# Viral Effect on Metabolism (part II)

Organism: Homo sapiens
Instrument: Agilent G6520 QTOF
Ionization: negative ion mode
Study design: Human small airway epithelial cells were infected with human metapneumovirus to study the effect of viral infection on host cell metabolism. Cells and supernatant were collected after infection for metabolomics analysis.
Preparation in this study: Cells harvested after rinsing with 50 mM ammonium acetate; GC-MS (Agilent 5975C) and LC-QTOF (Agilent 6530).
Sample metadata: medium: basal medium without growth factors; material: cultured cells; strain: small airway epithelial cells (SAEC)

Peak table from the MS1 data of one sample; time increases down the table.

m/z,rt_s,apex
428.936,538,1.3e3
984.262,538,9.7e2
257.062,539,2.4e3
411.052,539,1.6e3
891.142,539,1.4e3
457.150,539,1.3e3
925.299,539,1.2e3
1041.219,540,1.4e3
479.182,540,1.3e3
365.266,540,1.2e3
407.134,541,1.2e3
1033.307,542,2.5e3
958.974,542,1.0e3
201.048,543,1.3e3
275.048,543,1.2e3
631.058,544,1.9e3
573.100,545,1.7e3
997.350,545,1.4e3
474.116,545,1.1e3
286.103,545,1.0e3
515.144,546,1.6e3
318.041,546,1.3e3
774.229,546,1.2e3
518.187,546,1.1e3
831.185,547,2.3e3
775.225,547,1.2e3
276.049,547,1.2e3
1021.331,548,1.3e3
571.103,549,3.3e3
521.146,549,1.2e3
209.071,549,1.0e3
195.810,550,1.9e3
889.142,550,1.4e3
479.188,550,1.3e3
1091.267,550,1.1e3
629.061,551,2.3e3
313.020,551,1.6e3
180.999,551,1.6e3
271.085,551,1.2e3
388.128,552,1.2e3
172.958,552,1.2e3
235.179,553,1.0e3
318.037,554,1.7e3
676.045,554,1.3e3
371.088,555,1.0e3
330.983,556,1.0e3
364.116,557,1.7e3
949.099,557,1.1e3
316.062,557,1.1e3
675.221,557,1.1e3
819.207,558,2.5e3
345.088,558,1.7e3
253.071,558,1.2e3
520.159,558,1.1e3
532.873,558,1.0e3
734.181,558,1.0e3
189.002,559,1.1e3
469.931,559,1.1e3
322.078,560,1.3e3
209.072,560,1.2e3
790.144,561,1.3e3
579.105,561,1.1e3
136.047,561,1.0e3
732.180,564,1.6e3
520.164,564,1.1e3
472.100,565,3.6e3
474.105,566,1.7e3
790.142,566,1.5e3
908.056,566,1.4e3
579.156,566,1.2e3
112.985,566,1.1e3
405.133,566,1.1e3
674.221,567,2.7e3
161.995,567,2.0e3
850.100,567,1.2e3
734.185,567,1.0e3
359.017,567,9.7e2
393.162,570,2.9e3
530.059,570,2.2e3
137.035,570,2.2e3
322.078,570,1.2e3
236.066,571,1.7e3
394.158,571,1.5e3
792.140,571,1.0e3
388.823,571,9.9e2
847.922,572,1.2e3
129.089,572,1.1e3
214.030,573,2.8e3
241.089,573,1.6e3
532.060,573,1.5e3
371.085,573,1.2e3
494.898,573,9.9e2
473.103,575,1.1e3
415.964,575,1.0e3
1164.960,576,2.3e3
552.860,576,1.1e3
507.048,576,1.0e3
547.210,577,1.6e3
588.017,577,1.2e3
391.127,577,1.1e3
